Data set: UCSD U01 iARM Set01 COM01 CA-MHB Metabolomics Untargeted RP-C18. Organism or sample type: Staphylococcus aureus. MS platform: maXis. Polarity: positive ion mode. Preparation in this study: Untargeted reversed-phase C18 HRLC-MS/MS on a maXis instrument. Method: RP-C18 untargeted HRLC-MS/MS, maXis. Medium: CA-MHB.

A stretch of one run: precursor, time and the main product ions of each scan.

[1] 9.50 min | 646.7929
{"mz": [107.973, 117.096, 175.138, 186.128, 216.926, 226.956, 244.170, 322.209, 371.241, 389.255, 429.286, 447.285, 505.329, 583.406, 621.422], "RelativeIntensity": [26, 100, 39, 35, 25, 22, 15, 15, 18, 36, 15, 17, 15, 15, 17]}

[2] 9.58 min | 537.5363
{"mz": [90.981, 216.926, 226.953, 281.297, 282.282, 283.287, 299.308, 300.311, 537.529], "RelativeIntensity": [5, 7, 3, 15, 100, 17, 27, 4, 5]}

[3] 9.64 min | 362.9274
{"mz": [90.982, 158.967, 184.892, 226.954], "RelativeIntensity": [100, 53, 6, 25]}

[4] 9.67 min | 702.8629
{"mz": [90.982, 140.072, 158.968, 216.928, 226.907, 226.954, 227.958, 294.944, 362.927, 430.917, 699.473], "RelativeIntensity": [8, 4, 22, 3, 3, 100, 6, 6, 11, 8, 3]}

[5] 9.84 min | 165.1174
{"mz": [84.965, 102.975, 107.064, 119.956, 120.085, 120.988, 124.092, 140.954], "RelativeIntensity": [100, 11, 14, 5, 6, 9, 16, 5]}

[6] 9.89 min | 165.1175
{"mz": [84.965, 102.975, 120.086, 120.985, 124.092, 125.092], "RelativeIntensity": [100, 14, 6, 4, 14, 4]}

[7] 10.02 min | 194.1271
{"mz": [107.057, 118.930, 135.052, 136.939, 152.912, 154.948, 168.924, 170.923, 172.958, 180.917, 188.933, 190.936, 190.971], "RelativeIntensity": [37, 10, 51, 42, 12, 17, 6, 52, 15, 21, 100, 5, 11]}
